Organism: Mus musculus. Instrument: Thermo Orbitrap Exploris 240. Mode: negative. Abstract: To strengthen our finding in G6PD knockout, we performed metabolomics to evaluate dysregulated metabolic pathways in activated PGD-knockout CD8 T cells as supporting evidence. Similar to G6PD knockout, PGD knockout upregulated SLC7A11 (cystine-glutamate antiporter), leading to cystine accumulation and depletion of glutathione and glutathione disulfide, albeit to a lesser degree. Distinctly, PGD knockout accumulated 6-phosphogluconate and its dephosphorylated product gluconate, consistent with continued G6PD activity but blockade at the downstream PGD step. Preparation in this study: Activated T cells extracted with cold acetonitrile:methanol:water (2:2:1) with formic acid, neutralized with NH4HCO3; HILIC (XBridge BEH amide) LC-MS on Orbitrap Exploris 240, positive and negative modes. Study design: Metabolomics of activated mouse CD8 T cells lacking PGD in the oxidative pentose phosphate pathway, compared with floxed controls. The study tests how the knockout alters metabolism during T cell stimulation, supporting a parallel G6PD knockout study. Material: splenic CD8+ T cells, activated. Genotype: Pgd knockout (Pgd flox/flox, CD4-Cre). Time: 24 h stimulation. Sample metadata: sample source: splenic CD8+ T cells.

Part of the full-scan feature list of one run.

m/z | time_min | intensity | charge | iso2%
236.953 | 7.83 | 6.5e4 | - | -
178.874 | 7.83 | 6.1e4 | - | -
91.939 | 7.83 | 5.4e4 | - | -
187.839 | 7.83 | 4.3e4 | - | -
275.058 | 7.83 | 3.9e4 | - | -
240.036 | 7.83 | 3.9e4 | - | -
217.052 | 7.85 | 2.1e5 | 1 | -
204.971 | 7.85 | 5.2e4 | - | -
180.926 | 7.88 | 7.6e4 | - | -
84.991 | 7.88 | 7.1e4 | - | -
180.872 | 7.88 | 5.3e4 | - | -
216.056 | 7.88 | 5.1e4 | - | -
168.836 | 7.90 | 3.6e5 | - | -
91.004 | 7.90 | 3.5e5 | - | -
134.895 | 7.90 | 2.8e5 | - | -
187.048 | 7.90 | 1.6e5 | - | -
89.941 | 7.90 | 8.4e4 | - | -
228.932 | 7.90 | 6.9e4 | - | -
74.962 | 7.90 | 4.8e4 | - | -
188.045 | 7.93 | 6.4e5 | - | -
171.947 | 7.93 | 2.3e5 | 1 | -
187.036 | 7.93 | 6.7e4 | - | -
246.898 | 7.93 | 5.9e4 | - | -
270.942 | 7.93 | 3.4e4 | - | -
221.012 | 7.95 | 6.2e5 | - | -
204.913 | 7.95 | 5.4e4 | - | -
328.152 | 7.95 | 4.8e4 | - | -
117.056 | 7.95 | 4.0e4 | - | -
146.983 | 7.95 | 3.7e4 | - | -
188.939 | 7.97 | 1.2e5 | - | -
140.986 | 7.97 | 7.6e4 | - | -
287.036 | 7.97 | 3.9e4 | - | -
173.963 | 7.97 | 3.6e4 | - | -
256.927 | 7.97 | 3.4e4 | - | -
227.691 | 7.99 | 1.7e5 | - | -
251.059 | 7.99 | 1.2e5 | - | -
121.051 | 7.99 | 1.1e5 | - | -
167.056 | 7.99 | 8.5e4 | - | -
102.957 | 7.99 | 5.8e4 | - | -
283.068 | 7.99 | 3.3e4 | - | -
